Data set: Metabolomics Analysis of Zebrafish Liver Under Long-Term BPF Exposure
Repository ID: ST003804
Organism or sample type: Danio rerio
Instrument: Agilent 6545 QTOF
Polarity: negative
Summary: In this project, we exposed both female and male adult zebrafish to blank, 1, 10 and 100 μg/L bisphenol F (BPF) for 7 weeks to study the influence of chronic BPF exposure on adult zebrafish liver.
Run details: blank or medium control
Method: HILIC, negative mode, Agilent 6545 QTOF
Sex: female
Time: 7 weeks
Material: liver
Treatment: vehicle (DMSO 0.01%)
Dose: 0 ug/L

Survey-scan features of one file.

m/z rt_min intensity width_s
134.9 5.08 5.6e2 10
312.0 5.08 3.7e2 4
133.0 5.12 5.5e2 11
314.9 5.12 5.1e2 9
366.9 5.12 4.0e2 6
246.1 5.12 3.8e2 5
255.8 5.12 3.7e2 4
157.1 5.12 3.1e2 7
350.9 5.12 2.5e2 11
364.9 5.13 5.4e2 9
332.9 5.13 3.8e2 6
160.8 5.13 2.9e2 4
111.0 5.13 2.5e2 7
346.9 5.15 6.1e2 15
348.9 5.15 5.0e2 13
113.0 5.17 4.6e2 19
193.0 5.17 3.5e2 4
167.0 5.18 5.1e2 9
309.0 5.22 3.5e2 6
81.0 5.23 3.0e2 9
469.0 5.25 5.0e2 13
236.1 5.27 4.5e2 7
335.0 5.27 3.5e2 4
171.0 5.28 5.2e2 22
345.0 5.28 4.6e2 16
152.0 5.30 6.4e2 11
373.0 5.30 5.8e2 8
189.0 5.30 5.1e2 168
546.9 5.30 5.0e2 24
220.1 5.30 3.8e2 8
257.9 5.30 3.4e2 10
195.9 5.30 2.5e2 5
439.9 5.32 4.2e2 23
520.8 5.32 3.9e2 19
276.9 5.32 3.5e2 22
494.9 5.32 3.5e2 21
597.8 5.33 4.1e2 19
380.9 5.33 3.7e2 21
234.9 5.33 3.5e2 43
500.8 5.33 3.5e2 22
441.9 5.33 3.3e2 15
511.9 5.33 2.5e2 16
432.9 5.35 4.1e2 22
535.9 5.35 2.9e2 23
79.0 5.37 4.8e2 90
88.0 5.37 3.8e2 4
305.0 5.38 4.3e2 6
293.2 5.40 2.9e2 23
571.8 5.40 2.7e2 11
173.1 5.40 2.6e2 9
165.0 5.42 4.7e2 6
157.1 5.42 4.0e2 17
595.8 5.42 3.3e2 17
89.0 5.43 6.0e2 11
491.9 5.43 3.2e2 20
554.8 5.43 2.7e2 10
456.8 5.45 6.5e2 23
588.8 5.45 6.5e2 24
430.8 5.45 5.6e2 26
578.8 5.45 5.4e2 22
322.1 5.45 5.0e2 10
311.2 5.45 4.2e2 47
78.0 5.45 4.0e2 100
237.1 5.45 3.4e2 23
519.8 5.47 5.2e2 25
674.8 5.47 4.7e2 21
140.1 5.47 3.8e2 39
484.9 5.47 3.6e2 21
606.9 5.47 3.6e2 19
157.1 5.47 3.6e2 22
352.9 5.47 3.2e2 15
117.0 5.47 3.1e2 23
406.9 5.48 6.3e2 34
89.0 5.48 5.6e2 6
347.0 5.48 4.0e2 5
127.1 5.50 6.6e2 7
373.0 5.50 6.3e2 6
339.9 5.50 6.3e2 62
375.1 5.50 2.5e2 4
324.1 5.52 3.5e2 5
123.9 5.52 3.1e2 5
211.0 5.55 6.0e2 7
309.0 5.57 4.7e2 7
316.0 5.58 5.5e2 4
117.0 5.58 3.4e2 65
85.0 5.60 3.1e2 9
168.0 5.60 2.9e2 12
299.0 5.63 5.0e2 9
239.0 5.63 3.4e2 6
541.0 5.65 6.6e2 14
543.0 5.65 5.3e2 7
215.1 5.65 5.0e2 35
517.0 5.65 4.4e2 5
185.0 5.65 4.1e2 13
438.0 5.65 4.0e2 4
341.0 5.65 3.7e2 5
180.1 5.65 3.3e2 7
359.1 5.67 4.1e2 6
217.0 5.67 3.2e2 9
85.0 5.68 4.3e2 11
